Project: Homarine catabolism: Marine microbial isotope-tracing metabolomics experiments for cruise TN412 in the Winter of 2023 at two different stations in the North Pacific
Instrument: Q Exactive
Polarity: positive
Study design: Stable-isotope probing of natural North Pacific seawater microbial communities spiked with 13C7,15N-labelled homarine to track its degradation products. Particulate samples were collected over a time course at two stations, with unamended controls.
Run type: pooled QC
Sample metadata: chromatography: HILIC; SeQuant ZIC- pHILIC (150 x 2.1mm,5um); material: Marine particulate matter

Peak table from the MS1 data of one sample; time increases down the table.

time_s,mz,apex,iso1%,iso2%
674,111.805,3.4e4,-,-
674,191.074,3.4e4,-,-
675,166.957,1.5e5,16,-
675,175.108,1.2e5,-,-
675,181.987,8.0e4,-,-
675,232.044,5.6e4,-,-
675,548.067,4.8e4,-,-
675,172.007,3.9e4,-,-
676,115.958,2.9e5,-,-
676,172.991,1.5e5,-,-
676,156.978,1.3e5,-,-
676,164.960,1.3e5,20,-
676,173.092,8.8e4,-,-
676,128.983,5.6e4,-,-
676,91.543,4.2e4,-,-
676,112.051,3.2e4,-,-
677,168.961,1.5e5,-,-
677,132.984,5.5e4,-,-
678,253.142,1.6e5,-,-
678,94.546,9.5e4,-,-
678,170.958,9.3e4,-,-
678,150.076,8.2e4,-,-
678,183.984,7.7e4,-,-
678,145.001,4.2e4,-,-
679,289.930,1.5e5,-,-
679,198.097,7.9e4,-,-
679,250.129,7.4e4,-,-
679,204.054,4.9e4,-,-
679,83.537,3.7e4,-,-
679,160.097,3.2e4,-,-
679,112.175,3.1e4,-,-
680,159.017,2.5e5,11,45
680,104.107,1.9e5,-,-
680,99.980,1.4e5,-,-
680,130.086,1.3e5,-,-
680,291.926,1.1e5,-,-
680,142.007,1.0e5,-,-
680,95.050,8.0e4,-,-
680,134.100,7.8e4,-,-
680,294.885,7.8e4,-,-
680,117.991,7.7e4,-,-
680,287.933,7.6e4,-,-
680,198.965,7.5e4,-,-
680,252.904,6.3e4,-,-
680,101.978,6.3e4,-,-
680,60.058,6.0e4,-,-
680,250.907,5.7e4,-,-
680,200.962,4.3e4,-,-
680,159.936,3.8e4,-,-
680,186.028,3.8e4,-,-
680,180.105,1.8e5,-,-
680,179.102,1.7e5,-,-
680,161.092,1.4e5,-,-
680,191.103,1.0e5,-,-
680,251.985,6.6e4,-,-
680,158.081,5.3e4,-,-
680,93.041,4.1e4,-,-
681,198.997,1.6e5,-,-
681,113.110,1.2e5,-,-
681,200.994,8.8e4,-,-
681,275.135,7.0e4,-,-
681,220.133,4.6e4,-,-
681,244.118,3.5e4,-,-
681,259.987,3.4e4,-,-
682,101.071,3.2e5,-,-
682,112.087,2.5e5,-,-
682,97.077,2.2e5,-,-
682,140.082,1.8e5,-,-
682,74.061,1.7e5,-,-
682,80.948,1.7e5,-,-
682,122.072,1.4e5,-,-
682,85.077,9.0e4,-,-
682,117.066,8.7e4,-,-
682,103.087,8.5e4,-,-
682,123.067,8.2e4,-,-
682,126.066,8.1e4,-,-
682,163.098,7.1e4,-,-
682,69.045,6.8e4,-,-
682,76.076,6.7e4,-,-
682,87.092,6.6e4,-,-
682,214.975,5.1e4,-,-
682,142.061,4.9e4,-,-
682,236.149,4.9e4,-,-
682,127.087,4.6e4,-,-
682,111.092,4.4e4,-,-
682,166.098,4.2e4,-,-
682,139.973,4.2e4,-,-
682,101.035,4.0e4,-,-
682,112.051,3.8e4,-,-
682,196.120,3.2e4,-,-
683,91.055,1.2e5,-,-
683,192.087,9.6e4,-,-
683,95.050,8.0e4,-,-
683,102.055,7.4e4,-,-
683,242.020,4.9e4,-,-
683,103.051,4.6e4,-,-
683,216.006,4.1e4,-,-
683,131.118,3.7e4,-,-
683,96.056,3.1e4,-,-
684,294.155,1.4e5,22,-
684,210.076,1.1e5,-,-
684,127.073,3.8e4,-,-
685,161.063,6.8e4,-,-
685,146.081,4.2e4,-,-
686,241.019,8.3e4,-,-
686,99.045,5.8e4,-,-
686,123.007,4.5e4,-,-
686,228.233,3.2e4,-,-
687,140.004,1.8e5,-,-
687,240.143,4.2e4,-,-
687,165.001,4.2e4,-,-
687,130.159,4.1e4,-,-
688,180.073,7.0e4,-,-
688,195.057,3.5e4,-,-
689,124.025,5.5e4,-,-
689,240.986,3.9e4,-,-
689,221.024,3.6e4,-,-
689,102.128,3.3e4,-,-
690,183.161,4.0e4,-,-
690,152.047,4.0e4,-,-
690,236.954,3.5e4,-,-
691,140.004,2.1e5,-,-
691,246.111,1.0e5,-,-
691,172.116,8.7e4,-,-
691,144.102,5.8e4,-,-
691,230.090,3.6e4,-,-
692,73.066,4.5e4,-,-
692,313.144,4.1e4,-,-
692,157.080,3.9e4,-,-
693,60.065,2.3e5,-,-
693,91.059,6.4e4,-,-
693,60.058,5.8e4,-,-
694,110.072,2.6e5,-,-
694,223.097,3.3e4,-,-
695,252.068,4.7e4,-,-
695,348.071,3.4e4,-,-
696,242.115,1.7e5,-,-
696,220.118,1.0e5,-,-
696,83.018,3.9e4,-,-
696,114.067,3.6e4,-,-
696,165.064,3.4e4,-,-
697,88.076,2.6e5,-,-
697,194.078,1.4e5,-,-
697,340.036,1.3e5,-,-
697,184.046,5.5e4,-,-
697,216.123,5.1e4,-,-
697,93.066,3.9e4,-,-
697,207.029,3.8e4,-,-
697,93.045,3.6e4,-,-
697,210.059,3.6e4,-,-
697,230.096,3.6e4,-,-
698,321.106,2.3e5,22,22
698,332.076,1.9e5,-,-
698,184.074,1.6e5,-,-
698,218.139,1.3e5,-,-
698,133.074,8.9e4,-,-
698,143.019,7.3e4,-,-
698,91.053,7.2e4,-,-
698,230.079,6.6e4,-,-
698,379.097,4.3e4,-,-
698,257.038,3.6e4,-,-
699,280.092,3.0e5,-,-
699,261.120,2.1e5,-,-
699,259.108,1.9e5,-,-
699,230.045,1.7e5,-,-
699,272.126,5.2e4,-,-
699,94.066,5.1e4,-,-
699,244.079,4.9e4,-,-
699,320.072,4.9e4,-,-
699,382.130,4.8e4,-,-
699,162.076,4.5e4,-,-
699,362.084,3.6e4,-,-
699,484.064,3.3e4,-,-
699,96.089,1.9e5,-,-
699,189.018,1.1e5,-,-
699,94.547,9.9e4,-,-
699,125.000,6.9e4,-,-
699,236.073,4.3e4,-,-
700,130.047,2.2e5,-,-
700,113.110,1.1e5,-,-
700,165.051,1.0e5,-,-
700,60.058,7.8e4,-,-
700,134.081,5.5e4,-,-
700,280.139,5.4e4,-,-
700,269.095,4.8e4,-,-
700,166.071,4.4e4,-,-
700,288.035,3.9e4,-,-
700,142.086,3.5e4,-,-
700,280.079,3.2e4,-,-
701,336.088,2.2e5,-,-
701,483.061,1.9e5,-,-
701,148.004,4.4e4,-,-
701,232.042,3.4e4,-,-
702,140.004,1.3e5,-,-
702,131.034,5.2e4,-,-
702,234.070,4.2e4,-,-
703,148.043,1.5e5,-,-
703,129.066,1.1e5,-,-
703,159.077,9.5e4,-,-
705,278.995,3.4e4,-,-
706,94.546,1.2e5,-,-
706,269.035,6.2e4,-,-
706,198.124,5.9e4,-,-
707,180.052,4.7e4,-,-
707,165.064,3.5e4,-,-
708,354.099,4.0e4,-,-
708,88.051,3.5e4,-,-
709,195.069,5.0e4,-,-
709,221.024,4.5e4,-,-
709,279.159,3.7e4,-,-
710,363.140,9.1e4,-,-
711,95.050,7.8e4,-,-
711,396.970,3.3e4,-,-
711,338.068,3.2e4,-,-
712,237.987,1.7e5,-,-
712,91.055,1.2e5,-,-
712,239.985,7.2e4,-,-
712,259.008,6.5e4,-,-
712,239.964,4.1e4,-,-
712,245.150,3.9e4,-,-
712,139.016,2.8e5,-,-
712,122.007,2.8e5,-,-
712,120.066,2.4e5,-,-
712,195.975,7.5e4,-,-
712,223.987,6.9e4,-,-
712,238.988,6.3e4,-,-
712,143.011,3.3e4,-,-
713,213.052,1.7e5,-,-
713,113.110,1.1e5,-,-
713,140.047,1.1e5,-,-
713,98.985,9.9e4,-,-
714,309.041,3.4e5,-,-
714,110.027,3.7e4,-,-
714,353.936,3.6e4,-,-
714,194.103,3.3e4,-,-
715,149.082,3.2e4,-,-
717,192.069,4.0e4,-,-
718,94.546,9.7e4,-,-
718,91.030,6.3e4,-,-
718,83.536,4.0e4,-,-
718,163.076,3.6e4,-,-
719,101.071,1.5e5,-,-
719,204.123,1.3e5,-,-
719,171.077,8.7e4,-,-
719,154.087,6.7e4,-,-
719,102.055,5.6e4,-,-
719,85.042,5.6e4,-,-
719,60.058,5.5e4,-,-
719,88.058,5.5e4,-,-
719,210.073,5.3e4,-,-
719,151.090,4.1e4,-,-
719,97.029,3.6e4,-,-
720,153.090,2.0e5,-,-
720,131.047,1.8e5,-,-
720,152.093,1.8e5,-,-
720,135.067,1.6e5,-,-
720,136.064,1.1e5,-,-
720,89.055,6.1e4,-,-
720,202.108,5.6e4,-,-
720,150.087,4.9e4,-,-
720,85.029,4.8e4,-,-
720,145.050,3.9e4,-,-
720,223.064,3.6e4,-,-
720,226.053,3.2e4,-,-
721,146.093,1.7e5,-,-
721,95.050,7.8e4,-,-
721,212.074,6.2e4,-,-
721,112.051,4.0e4,-,-
721,152.087,4.0e4,-,-
721,134.064,4.0e4,-,-
721,135.102,3.6e4,-,-
721,161.092,3.5e4,-,-
721,125.108,3.5e4,-,-
722,291.069,1.8e5,-,-
722,332.083,6.6e4,-,-
722,269.087,4.7e4,-,-
722,216.095,4.3e4,-,-
722,261.056,3.7e4,-,-
722,219.048,3.6e4,-,-
722,233.981,3.3e4,-,-
723,287.117,7.8e4,-,-
723,312.041,7.7e4,-,-
723,60.058,6.3e4,-,-
723,112.062,6.2e4,-,-
724,167.068,5.2e4,-,-
724,96.045,3.8e4,-,-
724,88.076,2.8e5,-,-
724,239.139,2.6e5,-,-
724,240.022,1.0e5,-,-
724,216.123,9.5e4,-,-
724,324.077,3.4e4,-,-
725,98.097,7.8e4,-,-
725,193.134,3.4e4,-,-
726,198.185,3.8e4,-,-
726,270.012,3.4e4,-,-
727,144.982,1.7e5,-,-
727,286.151,4.8e4,-,-
728,133.061,3.3e5,-,-
728,339.345,1.6e5,-,-
728,368.098,7.1e4,-,-
728,245.600,5.8e4,-,-
728,112.050,3.5e4,-,-
728,283.067,3.2e4,-,-
729,253.965,4.4e4,-,-
730,196.057,3.8e4,-,-
731,149.023,3.2e5,13,-
731,94.546,1.3e5,-,-
731,134.081,4.3e4,-,-
731,325.113,3.7e4,-,-
732,360.150,2.3e5,14,-
732,245.099,1.6e5,-,-
732,104.107,1.6e5,-,-
732,365.106,1.2e5,20,-
732,95.050,9.4e4,-,-
732,400.244,4.3e4,-,-
732,263.106,3.5e4,-,-
732,107.071,3.4e4,-,-
732,365.093,3.3e4,-,-
732,184.083,3.2e4,-,-
733,266.124,9.5e4,-,-
734,234.134,3.2e4,-,-
736,101.026,9.7e4,-,-
736,82.538,2.6e5,-,-
736,100.113,9.1e4,-,-
736,216.006,4.9e4,-,-
738,414.981,3.9e4,-,-
739,86.061,3.4e5,-,-
739,319.114,7.8e4,-,-
739,190.957,6.9e4,-,-
739,130.933,5.1e4,-,-
739,242.020,3.5e4,-,-
739,197.995,3.4e4,-,-
740,348.071,2.5e5,9,-
740,87.045,2.3e5,-,-
740,60.058,5.8e4,-,-
740,90.526,5.5e4,-,-
740,236.953,4.1e4,-,-
740,214.971,3.6e4,-,-
740,265.177,3.4e4,-,-
741,117.066,3.6e5,-,-
741,62.983,3.2e5,-,-
741,137.082,3.1e5,-,-
741,87.092,2.9e5,-,-
741,122.072,2.6e5,-,-
741,186.944,2.5e5,-,-
741,85.077,2.3e5,-,-
741,126.066,2.3e5,-,-
741,120.973,2.2e5,-,-
741,252.144,2.2e5,-,-
741,113.071,2.1e5,-,-
741,132.102,1.9e5,-,-
741,84.056,1.9e5,-,-
741,95.061,1.9e5,-,-
741,69.045,1.8e5,-,-
741,111.092,1.8e5,-,-
741,136.087,1.8e5,-,-
741,258.110,1.8e5,-,-
741,123.067,1.6e5,-,-
741,125.071,1.6e5,-,-
741,103.087,1.5e5,-,-
741,89.072,1.4e5,-,-
741,138.066,1.4e5,-,-
741,127.087,1.3e5,-,-
741,111.056,1.2e5,-,-
741,87.056,1.2e5,-,-
741,99.067,1.1e5,-,-
741,64.017,1.0e5,-,-
741,149.082,9.9e4,-,-
741,81.045,9.5e4,-,-
741,272.970,9.1e4,-,-
741,95.050,8.8e4,-,-
741,165.114,8.3e4,-,-
741,245.114,8.3e4,-,-
741,142.061,8.2e4,-,-
741,137.984,8.2e4,-,-
741,109.076,8.1e4,-,-
741,100.040,7.9e4,-,-
741,153.077,7.8e4,-,-
741,96.056,7.4e4,-,-
741,143.082,7.3e4,-,-
741,176.093,6.5e4,-,-
741,117.103,6.5e4,-,-
741,166.098,6.4e4,-,-
741,162.929,6.4e4,-,-
741,162.076,5.7e4,-,-
741,244.935,4.9e4,-,-
741,72.045,4.8e4,-,-
741,195.123,4.7e4,-,-
741,220.920,4.7e4,-,-
741,157.097,4.4e4,-,-
741,115.051,4.3e4,-,-
741,219.990,4.1e4,-,-
741,105.068,4.1e4,-,-
741,80.980,3.9e4,-,-
741,178.963,3.8e4,-,-
741,195.088,3.5e4,-,-
742,69.034,4.4e4,-,-
743,61.040,3.1e5,-,-
743,88.040,1.2e5,-,-
743,146.980,7.3e4,-,-
